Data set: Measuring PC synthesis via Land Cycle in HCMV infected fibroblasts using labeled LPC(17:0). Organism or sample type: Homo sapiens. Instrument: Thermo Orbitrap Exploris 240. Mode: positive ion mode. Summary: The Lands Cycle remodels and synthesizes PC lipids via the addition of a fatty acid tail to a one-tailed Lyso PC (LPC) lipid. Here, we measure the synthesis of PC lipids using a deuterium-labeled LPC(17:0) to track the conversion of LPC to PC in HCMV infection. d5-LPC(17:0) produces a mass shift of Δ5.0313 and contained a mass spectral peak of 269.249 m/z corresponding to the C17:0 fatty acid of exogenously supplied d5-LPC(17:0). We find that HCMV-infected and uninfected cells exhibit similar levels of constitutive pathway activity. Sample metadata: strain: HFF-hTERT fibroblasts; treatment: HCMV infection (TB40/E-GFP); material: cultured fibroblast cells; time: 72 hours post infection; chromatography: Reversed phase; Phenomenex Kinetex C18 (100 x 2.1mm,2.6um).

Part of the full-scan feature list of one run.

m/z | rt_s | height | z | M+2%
674.476 | 357 | 1.2e5 | - | -
1183.007 | 357 | 1.1e5 | - | -
1282.942 | 357 | 1.0e5 | - | -
762.564 | 358 | 4.4e5 | 1 | -
367.318 | 358 | 3.3e5 | - | -
345.336 | 358 | 2.3e5 | - | -
711.876 | 358 | 2.3e5 | 2 | -
746.533 | 358 | 2.0e5 | - | -
697.877 | 358 | 1.4e5 | - | -
571.397 | 359 | 4.4e5 | 1 | -
810.528 | 359 | 2.5e5 | 1 | -
1342.928 | 359 | 1.9e5 | - | -
369.352 | 359 | 1.9e5 | - | -
499.436 | 359 | 1.8e5 | - | -
777.922 | 359 | 1.2e5 | 3 | -
564.402 | 359 | 1.2e5 | - | -
815.484 | 359 | 1.1e5 | - | -
966.620 | 359 | 9.7e4 | - | -
566.441 | 359 | 2.4e5 | 1 | -
720.547 | 359 | 1.2e5 | - | -
795.667 | 359 | 1.2e5 | 1 | -
504.434 | 359 | 1.1e5 | - | -
699.256 | 359 | 1.1e5 | - | -
1201.700 | 360 | 3.4e5 | - | -
797.603 | 360 | 2.0e5 | - | -
540.535 | 360 | 1.4e5 | - | -
1197.684 | 360 | 5.1e5 | 1 | 27
761.221 | 360 | 1.5e5 | - | -
1191.666 | 361 | 2.1e5 | - | -
1171.748 | 361 | 1.7e5 | - | -
429.089 | 361 | 9.6e4 | - | -
606.449 | 362 | 5.1e5 | 1 | -
540.426 | 362 | 4.7e5 | 1 | -
824.529 | 362 | 2.6e5 | 1 | -
599.346 | 362 | 2.2e5 | 2 | -
760.549 | 362 | 1.6e5 | - | -
739.228 | 362 | 1.6e5 | - | -
377.215 | 362 | 1.1e5 | - | -
829.484 | 363 | 1.8e5 | - | -
547.472 | 363 | 1.6e5 | - | -
517.350 | 363 | 1.5e5 | - | -
687.442 | 363 | 1.2e5 | - | -
685.436 | 364 | 9.4e5 | - | -
536.400 | 364 | 4.5e5 | - | -
884.544 | 364 | 2.7e5 | 1 | -
853.709 | 364 | 2.3e5 | - | -
409.329 | 364 | 1.8e5 | - | -
329.243 | 364 | 1.7e5 | - | -
383.283 | 364 | 1.6e5 | - | -
391.213 | 364 | 1.5e5 | - | -
832.241 | 364 | 1.5e5 | - | -
805.639 | 364 | 1.4e5 | - | -
542.449 | 364 | 1.3e5 | - | -
762.529 | 364 | 1.1e5 | - | -
387.347 | 364 | 1.0e5 | - | -
773.647 | 364 | 9.9e4 | - | -
1227.810 | 364 | 9.8e4 | - | -
650.475 | 364 | 1.0e6 | 1 | 16
1000.788 | 364 | 7.6e5 | 1 | 33
303.305 | 364 | 5.7e5 | 1 | -
906.812 | 364 | 3.9e5 | 1 | -
497.382 | 364 | 3.8e5 | - | -
878.781 | 364 | 3.3e5 | 1 | -
425.446 | 364 | 2.2e5 | - | -
797.270 | 364 | 1.8e5 | - | -
490.316 | 364 | 1.6e5 | - | -
797.938 | 364 | 1.5e5 | - | -
934.843 | 365 | 3.6e5 | 1 | -
697.655 | 365 | 2.1e5 | - | -
397.415 | 365 | 2.1e5 | - | -
639.497 | 365 | 1.8e5 | - | -
381.167 | 365 | 1.7e5 | - | -
495.368 | 365 | 1.6e5 | - | -
537.166 | 365 | 1.3e5 | - | -
1022.770 | 365 | 1.1e5 | - | -
502.410 | 365 | 9.9e5 | - | -
383.400 | 365 | 6.7e5 | 1 | -
673.527 | 365 | 3.7e5 | 1 | -
506.442 | 365 | 2.5e5 | - | -
653.675 | 365 | 1.8e5 | - | -
423.214 | 365 | 1.5e5 | - | -
956.825 | 365 | 1.4e5 | - | -
756.516 | 365 | 1.4e5 | - | -
400.181 | 365 | 1.1e5 | - | -
575.503 | 365 | 1.0e5 | - | -
734.533 | 366 | 3.5e5 | 1 | -
1156.738 | 366 | 3.1e5 | 1 | -
798.563 | 366 | 2.8e5 | 1 | -
489.313 | 366 | 2.7e5 | - | -
836.543 | 366 | 2.1e5 | 1 | -
743.483 | 366 | 2.1e5 | - | -
721.501 | 366 | 1.3e5 | - | -
441.225 | 367 | 3.1e5 | - | -
911.751 | 367 | 2.2e5 | 1 | -
710.518 | 367 | 2.0e5 | - | -
818.550 | 367 | 1.9e5 | - | -
777.922 | 367 | 1.8e5 | - | -
687.478 | 367 | 1.7e5 | - | -
367.376 | 367 | 1.6e5 | - | -
483.272 | 367 | 1.2e5 | - | -
1172.762 | 367 | 1.1e5 | - | -
1278.989 | 367 | 1.0e5 | - | -
564.465 | 367 | 1.0e5 | - | -
341.269 | 367 | 7.0e5 | 1 | -
686.439 | 367 | 4.6e5 | - | -
736.543 | 367 | 4.2e5 | - | -
719.570 | 367 | 3.7e5 | 1 | -
1221.922 | 367 | 2.3e5 | - | -
724.535 | 367 | 1.6e5 | - | -
489.225 | 367 | 1.6e5 | - | -
981.737 | 367 | 1.5e5 | - | -
608.394 | 367 | 1.3e5 | - | -
395.226 | 367 | 1.2e5 | - | -
758.573 | 367 | 1.2e5 | - | -
504.404 | 367 | 1.1e5 | - | -
532.465 | 368 | 2.1e5 | - | -
816.951 | 368 | 1.6e5 | - | -
591.493 | 368 | 1.3e5 | - | -
1227.812 | 368 | 1.2e5 | - | -
817.620 | 368 | 1.2e5 | - | -
559.515 | 368 | 1.2e5 | - | -
560.497 | 368 | 1.1e5 | - | -
548.465 | 368 | 1.1e5 | - | -
817.546 | 369 | 2.8e5 | - | -
1265.736 | 369 | 1.5e5 | - | -
702.586 | 369 | 1.3e5 | - | -
617.221 | 369 | 9.5e4 | - | -
1243.753 | 369 | 1.2e5 | - | -
580.405 | 369 | 1.1e5 | - | -
775.568 | 370 | 2.9e5 | - | -
764.545 | 370 | 6.1e5 | 1 | -
371.101 | 370 | 5.2e5 | 1 | -
812.543 | 370 | 4.7e5 | 1 | -
769.499 | 370 | 4.5e5 | 1 | -
355.070 | 370 | 3.6e5 | 1 | -
503.414 | 370 | 3.0e5 | - | -
747.516 | 370 | 2.9e5 | 1 | -
508.472 | 370 | 2.0e5 | 1 | -
791.481 | 370 | 1.9e5 | - | -
661.528 | 370 | 1.8e5 | 1 | -
506.420 | 370 | 1.7e5 | - | -
683.489 | 370 | 1.3e5 | - | -
498.384 | 370 | 1.3e5 | - | -
749.713 | 370 | 1.3e5 | - | -
1105.874 | 370 | 1.2e5 | - | -
850.545 | 370 | 1.2e5 | - | -
1098.913 | 370 | 1.1e5 | - | -
517.446 | 371 | 6.0e5 | - | -
817.498 | 371 | 1.9e5 | 1 | -
874.545 | 371 | 1.8e5 | - | -
1343.931 | 371 | 1.3e5 | - | -
836.632 | 371 | 1.3e5 | - | -
631.416 | 371 | 1.3e5 | - | -
471.404 | 372 | 3.0e5 | - | -
836.299 | 372 | 2.7e5 | - | -
626.234 | 372 | 2.0e5 | - | -
887.694 | 372 | 1.7e5 | 1 | -
729.506 | 372 | 1.4e5 | - | -
1225.874 | 372 | 1.2e5 | - | -
504.433 | 372 | 1.2e5 | - | -
768.659 | 372 | 1.1e5 | - | -
311.258 | 372 | 9.9e4 | - | -
523.472 | 372 | 9.6e4 | - | -
520.436 | 372 | 5.1e5 | - | -
399.178 | 372 | 5.1e5 | - | -
708.560 | 372 | 2.9e5 | - | -
934.640 | 372 | 2.2e5 | 1 | -
767.584 | 372 | 2.2e5 | - | -
850.251 | 372 | 2.1e5 | 1 | 74
493.429 | 372 | 2.0e5 | - | -
816.613 | 372 | 1.6e5 | - | -
587.548 | 372 | 1.4e5 | - | -
665.569 | 372 | 1.3e5 | - | -
698.474 | 372 | 1.1e5 | - | -
537.403 | 372 | 1.0e5 | - | -
1010.772 | 372 | 9.5e4 | - | -
1244.783 | 373 | 5.3e5 | 1 | 28
490.418 | 373 | 3.0e5 | - | -
621.497 | 373 | 2.8e5 | - | -
518.449 | 373 | 2.3e5 | - | -
551.371 | 373 | 1.5e5 | - | -
964.685 | 373 | 1.5e5 | - | -
1254.909 | 373 | 1.3e5 | - | -
820.564 | 373 | 1.1e5 | - | -
737.712 | 373 | 9.6e4 | - | -
774.564 | 374 | 5.5e5 | - | -
507.365 | 374 | 2.4e5 | - | -
1293.748 | 374 | 1.4e5 | - | -
625.643 | 374 | 1.1e5 | - | -
576.520 | 374 | 1.0e5 | - | -
700.491 | 374 | 1.0e5 | - | -
288.922 | 374 | 9.7e4 | - | -
273.091 | 374 | 1.5e5 | - | -
568.566 | 374 | 1.2e5 | - | -
507.444 | 374 | 1.2e5 | - | -
664.491 | 375 | 4.9e5 | 1 | -
802.595 | 375 | 3.0e5 | - | -
673.548 | 375 | 1.1e5 | - | -
966.621 | 375 | 1.0e5 | - | -
549.488 | 375 | 5.9e5 | 1 | -
